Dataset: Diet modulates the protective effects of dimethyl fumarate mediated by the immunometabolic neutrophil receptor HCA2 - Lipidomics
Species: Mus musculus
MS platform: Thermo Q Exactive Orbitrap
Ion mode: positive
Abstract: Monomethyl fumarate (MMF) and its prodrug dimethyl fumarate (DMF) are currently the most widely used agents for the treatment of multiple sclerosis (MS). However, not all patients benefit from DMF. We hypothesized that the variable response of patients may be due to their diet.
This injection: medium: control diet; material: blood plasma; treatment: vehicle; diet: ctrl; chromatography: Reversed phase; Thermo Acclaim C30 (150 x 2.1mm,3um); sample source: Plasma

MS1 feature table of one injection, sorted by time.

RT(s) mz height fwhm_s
1133 593.5847 8.5e5 11
1133 1065.7106 7.7e5 11
1133 549.4864 5.6e5 14
1133 910.6967 5.5e5 39
1133 834.7163 5.1e5 17
1133 1156.8870 5.0e5 17
1133 833.6610 4.1e5 18
1133 839.6706 3.5e5 17
1133 812.6135 2.1e5 36
1136 871.6776 6.8e6 34
1136 896.7370 3.3e6 25
1136 941.7970 1.1e6 17
1136 685.5520 4.1e5 26
1139 816.7059 1.1e7 31
1139 821.6613 6.4e6 14
1139 519.4399 6.9e5 14
1139 941.7208 6.6e5 11
1139 1746.3754 4.9e5 29
1139 838.6371 2.4e5 19
1142 885.6935 1.8e6 11
1142 869.7170 1.7e6 17
1142 716.8782 2.7e5 17
1144 854.7219 4.3e6 17
1144 859.6778 1.7e6 17
1144 935.7083 1.0e6 17
1144 1218.3829 8.4e5 11
1144 1898.4413 4.2e5 19
1144 1696.3625 3.7e5 19
1144 797.6514 3.3e5 19
1144 1042.8179 3.3e5 14
1144 813.6836 2.7e5 42
1144 430.9131 2.2e5 129
1147 989.6960 1.1e7 14
1147 1874.4405 7.3e6 17
1147 1924.4558 6.3e6 8
1147 1010.7891 5.0e6 14
1147 904.7371 3.0e6 17
1147 930.7523 2.8e6 17
1147 621.4860 2.4e6 22
1147 1009.7935 2.3e6 14
1147 1041.7104 2.0e6 14
1147 1869.4869 1.7e6 19
1147 671.5017 1.2e6 14
1147 954.7530 1.2e6 14
1147 908.7326 1.1e6 25
1147 1132.8846 1.1e6 14
1147 865.6884 1.0e6 17
1147 909.6927 1.0e6 37
1147 1178.6876 9.0e5 11
1147 953.7483 9.0e5 11
1147 909.7875 7.6e5 25
1147 1032.6868 5.3e5 14
1147 1158.8993 5.2e5 17
1147 861.7360 5.1e5 22
1147 985.7214 4.8e5 8
1147 883.7240 4.4e5 28
1147 945.8264 4.2e5 17
1147 1106.8674 3.3e5 14
1147 1810.4071 3.0e5 11
1147 959.7073 2.6e5 29
1150 1018.7815 5.5e6 17
1150 1044.7963 2.6e6 14
1150 1023.7387 1.5e6 25
1150 980.7670 1.3e6 14
1150 730.6113 1.2e6 22
1150 735.5670 1.1e6 14
1150 1245.6730 6.9e5 14
1150 1049.7541 6.0e5 17
1150 1951.4754 5.7e5 11
1150 832.7144 3.8e5 22
1150 689.5824 3.2e5 14
1150 627.5336 2.1e5 22
1153 1798.4069 3.2e6 14
1153 825.6946 2.2e6 17
1153 960.7744 2.2e6 19
1153 883.7744 2.1e6 17
1153 857.7586 1.6e6 14
1153 545.4549 1.2e6 17
1153 863.6498 1.0e6 14
1153 949.7837 8.9e5 28
1153 925.7725 7.4e5 11
1153 752.6737 4.3e5 14
1156 1824.4234 6.7e6 14
1156 1774.4098 6.5e6 8
1156 939.6815 6.1e6 19
1156 571.4707 4.2e6 17
1156 1748.3933 3.9e6 11
1156 889.6664 3.5e6 14
1156 1724.3937 3.3e6 14
1156 1698.3768 2.0e6 19
1156 1819.4674 1.2e6 17
1156 778.6897 8.8e5 22
1156 1743.4405 8.1e5 19
1156 1127.6709 7.6e5 14
1156 869.8286 7.3e5 25
1156 310.3093 2.4e5 19
1158 1800.4229 1.2e7 19
1158 1750.4082 8.4e6 25
1158 912.7628 6.1e6 14
1158 1850.4360 3.3e6 25
1158 886.7480 3.1e6 28
1158 1769.4527 1.4e6 14
1158 891.7087 1.3e6 22
1158 1719.4359 1.0e6 25
1158 942.6872 9.9e5 22
1158 932.8058 5.6e5 36
1158 989.7964 4.4e5 25
1161 915.6815 1.0e7 17
1161 890.7799 1.0e7 17
1161 916.7940 9.7e6 28
1161 936.7740 7.5e6 17
1161 935.7784 6.2e6 14
1161 895.6845 5.9e6 17
1161 1795.4728 5.2e6 17
1161 864.7636 3.4e6 14
1161 1103.6703 3.1e6 11
1161 1745.4571 3.0e6 22
1161 617.5127 1.8e6 14
1161 896.8512 1.8e6 11
1161 615.4959 1.3e6 17
1161 984.6858 1.2e6 14
1161 958.6692 9.4e5 17
1161 957.6647 9.3e5 14
1161 591.4969 7.6e5 22
1161 783.6487 4.8e5 25
1164 647.5018 9.7e6 17
1164 956.7664 4.8e6 14
1164 1871.5009 4.0e6 19
1164 1025.7538 3.1e6 17
1164 985.7928 2.9e6 14
1164 1171.6558 1.8e6 11
1164 929.7487 1.8e6 11
1164 1008.6860 7.9e5 17
1164 1307.6356 7.3e5 17
1164 1762.4105 6.6e5 19
1167 965.6968 9.4e6 17
1167 1876.4551 7.3e6 17
1167 986.7900 4.8e6 19
1167 982.7830 1.7e6 28
1167 1153.6838 1.4e6 14
1167 1239.6459 7.2e5 17
1167 961.7224 6.6e5 19
1167 921.8295 5.5e5 17
1169 830.7228 5.4e6 30
1169 595.4707 3.9e6 14
1169 852.7118 3.6e6 39
1169 1927.4757 3.2e6 11
1169 860.7312 3.0e6 11
1169 942.8101 2.0e6 19
1169 1845.4883 1.8e6 19
1169 645.4862 1.5e6 11
1169 1036.8072 1.5e6 14
1169 872.7508 1.5e6 25
1169 925.7806 1.3e6 17
1169 1923.5261 1.2e6 22
1169 835.6779 1.1e6 28
1169 578.5209 9.7e5 28
1169 809.6620 5.1e5 11
1172 973.7231 1.2e7 11
1172 1852.4514 5.1e6 16
1172 1015.7120 3.6e6 14
1172 369.3505 3.2e6 14
1172 1902.4696 1.8e6 14
1172 899.7605 1.7e6 14
1172 804.7062 1.5e6 30
1172 1789.4306 8.6e5 14
1172 1897.5118 7.8e5 17
1175 887.7095 6.6e6 14
1175 766.6904 2.7e6 14
1175 1674.3779 1.4e6 11
1175 1738.4108 1.3e6 14
1175 711.5672 1.1e6 14
1175 585.4866 1.0e6 11
1175 1074.8991 7.3e5 11
1175 569.4551 5.7e5 22
1175 836.7319 3.6e5 11
1178 861.6933 9.2e6 14
1178 797.6615 4.3e6 17
1178 937.7233 4.1e6 14
1178 911.7096 3.9e6 14
1178 1700.3921 2.6e6 11
1178 519.4397 1.9e6 14
1178 1764.4256 1.7e6 14
1178 706.6121 1.5e6 11
1178 839.7114 1.4e6 14
1178 1046.8137 1.3e6 16
1178 1760.4740 1.3e6 11
1178 1814.4410 1.1e6 11
1178 559.4710 1.1e6 14
1178 1899.5273 8.9e5 17
1178 1840.4500 8.7e5 14
1178 1714.4074 8.1e5 16
1178 1816.4472 7.6e5 14
1178 1734.4593 6.2e5 14
1178 256.2988 5.3e5 42
1180 941.6976 9.5e6 11
1180 1002.7564 7.9e6 19
1180 1726.4071 6.5e6 11
1180 521.4555 4.9e6 14
1180 961.7948 3.9e6 14
1180 963.7915 3.1e6 11
1180 1650.3806 2.7e6 11
1180 1129.6860 1.6e6 11
1180 1695.4410 1.1e6 14
1180 495.4395 8.6e5 17
1183 1802.4365 9.3e6 33
1183 1676.3952 5.4e6 11
1183 1879.4761 4.9e6 14
1183 1874.5224 4.0e6 14
1183 1671.4422 3.7e6 11
1183 1721.4573 3.3e6 14
1183 865.6659 3.0e6 11
1183 920.8463 2.5e6 11
1183 1014.8119 7.8e5 11
1186 827.7122 1.1e7 17
1186 1747.4718 1.0e7 14
1186 1697.4575 8.3e6 14
1186 1823.5039 8.2e6 17
1186 621.4871 5.8e6 17
1186 1797.4873 4.9e6 19
1186 958.7854 4.4e6 25
1186 892.7921 4.4e6 11
1186 891.6820 4.3e6 25
1186 991.7140 4.0e6 14
1186 918.8087 3.8e6 14
1186 912.7767 3.5e6 22
1186 990.8086 1.2e6 11
1189 545.4556 2.5e6 17
1192 917.6947 1.2e7 13
1192 571.4708 8.4e6 13
1194 938.7934 1.2e7 14
1194 969.7135 7.4e6 11
1194 897.6538 7.0e6 11
1194 897.8910 6.3e6 14
1194 914.7768 4.1e6 13
1194 1753.5139 4.0e6 13
1194 617.5130 2.9e6 13
1194 944.8240 1.7e6 22
1197 870.6658 8.3e6 22
1197 871.6867 4.7e6 22
1197 951.7941 2.5e6 16
1197 871.8710 2.2e6 25
1197 984.7990 2.0e6 16
1197 1901.5417 1.3e6 27
1199 1849.5213 1.3e7 16
1199 1824.5094 1.2e7 11
1199 649.5189 1.1e7 13
1199 1854.4625 6.9e6 11
1199 871.8458 6.4e6 16
1199 1880.4861 5.6e6 27
1199 1875.5400 5.3e6 13
1199 988.8112 4.1e6 13
1199 968.7184 3.4e6 8
1199 967.7155 2.8e6 22
1199 1019.7284 2.5e6 11
1202 806.7224 6.1e6 16
1205 561.4871 1.2e7 11
1205 587.5029 7.5e6 14
1205 1737.4888 5.8e6 14
1205 1742.4434 5.6e6 14
1205 1716.4265 4.3e6 11
1205 1711.4710 3.2e6 11
1205 1049.8968 2.6e6 14
1205 1792.4537 2.3e6 13
1208 1768.4552 7.0e6 11
1208 1003.7719 5.9e6 11
1208 1764.5087 5.8e6 14
1208 841.7267 4.5e6 14
1208 1794.4710 3.9e6 14
1208 1075.9154 3.7e6 14
1208 837.6942 3.5e6 16
1208 867.7446 3.4e6 11
1208 559.4715 1.5e6 11
1210 1853.5448 7.0e6 25
1210 1699.4728 6.6e6 11
1210 964.8085 5.5e6 11
1210 995.7281 4.1e6 11
1210 1790.5232 3.8e6 14
1210 944.7158 3.7e6 11
1210 1883.5045 3.6e6 16
1210 913.7248 2.7e6 24
1210 652.5374 2.4e6 16
1210 939.7400 2.3e6 14
1210 563.5009 2.0e6 11
1210 1814.5213 2.0e6 11
1210 1771.4676 1.9e6 11
1210 1819.4754 1.3e6 11
1213 922.8814 1.2e7 14
1213 768.7081 2.9e6 11
1216 960.8001 1.2e7 11
1216 523.4721 1.1e7 11
1216 1649.4605 1.1e7 8
1216 1714.4897 2.4e6 11
1221 837.7320 5.9e6 12
1224 874.8653 5.1e6 12
1224 903.7972 4.1e6 12
1224 920.7175 3.1e6 23
1224 863.7461 2.2e6 15
1226 914.7973 7.4e6 18
1226 932.7790 6.4e6 15
1226 893.7004 4.3e6 21
1228 1835.5062 1.0e7 15
1228 1854.5562 5.0e6 26
1231 1720.4600 9.4e6 10
1231 1722.4698 7.9e6 11
1231 537.4876 6.9e6 11
1231 979.7709 6.2e6 34
1231 597.4875 6.0e6 11
1231 1690.4924 5.5e6 15
1231 1860.5137 5.4e6 10
1231 1792.5423 5.2e6 18
1234 1772.4896 1.1e7 11
1234 924.7042 1.1e7 13
1234 1748.4844 8.1e6 11
1234 1077.9293 7.6e6 14
1234 839.7098 7.5e6 11
1234 1795.5610 6.8e6 11
1234 808.7390 6.6e6 13
1234 653.5494 3.9e6 11
1236 962.8157 1.2e7 14
1236 1026.8472 8.9e6 15
1236 954.8295 6.6e6 11
1236 981.7889 6.5e6 20
1236 1051.9165 4.9e6 11
1236 971.7291 3.6e6 21
1236 964.8208 3.3e6 13
1239 831.7427 8.3e6 24
1242 796.7376 1.0e7 13
1242 339.2884 2.9e6 13
1244 879.7938 3.3e6 13
1244 895.7175 3.1e6 17
1246 839.7470 7.2e6 13
1246 917.8120 6.5e6 13
1249 942.8284 6.5e6 12
1252 1694.5240 1.1e7 13
1254 1835.5956 1.2e7 18
1254 1003.8501 1.1e7 10
1254 1002.8465 1.0e7 33
1254 1752.5175 1.0e7 10
1254 964.8343 7.8e6 13
1254 654.5542 6.6e6 10
1254 967.8503 4.4e6 24
1257 919.7715 1.0e7 8
1257 1779.5387 5.4e6 15
1257 566.5227 3.7e6 27
1260 1066.9315 2.8e6 10
1262 1812.6045 1.1e7 21
1262 1578.3386 1.0e7 10
1262 1748.5684 7.3e6 13
1265 1547.3705 1.1e7 10
1265 902.6980 7.3e6 13
1265 1718.5225 4.0e6 16
1267 1361.1846 7.5e6 13
1267 829.7257 5.0e6 10
1267 966.8456 4.1e6 34
1267 603.4838 2.8e6 19
1270 1523.3705 9.6e6 10
1270 944.8427 5.3e6 13
1270 897.7333 3.8e6 16
1270 1079.9457 3.8e6 29
1270 1581.3558 3.5e6 16
1273 617.5497 9.2e6 14
1273 1554.3388 6.2e6 13
1273 1401.2155 3.8e6 21
1275 1346.1762 8.7e6 8
1275 565.5185 6.9e6 14
1275 273.2573 5.4e6 11
1275 313.2885 5.2e6 11
1275 327.3039 2.9e6 25
1278 2040.7335 1.1e7 11
1278 921.7889 1.0e7 14
1278 1351.2039 1.0e7 11
1278 959.8007 7.9e6 34
1278 869.7590 6.9e6 11
1278 1006.8808 5.8e6 16
1278 1325.1910 5.2e6 8
1278 1177.0079 4.0e6 11
1278 985.8209 2.5e6 14
1281 968.8638 1.2e7 17
1281 561.5238 1.1e7 11
1281 742.6488 9.8e6 11
1281 947.8015 5.2e6 14
1281 865.7633 3.7e6 11
1281 678.6201 2.7e6 11
1281 1150.9944 2.6e6 11
1281 843.7810 2.3e6 19
1284 1557.3599 1.2e7 8
1284 657.5808 6.3e6 17
1284 869.7961 5.3e6 11
1284 1403.2301 5.0e6 16
1284 870.8000 4.8e6 11
1284 879.7392 4.3e6 19
1284 587.5395 3.0e6 11
1284 994.8786 2.0e6 25
1286 912.8376 4.4e6 19
1286 987.8347 3.5e6 8
1286 1560.3803 2.8e6 22
1289 1272.1636 8.0e6 8
1289 723.6044 5.7e6 16
1292 287.2729 9.7e6 11
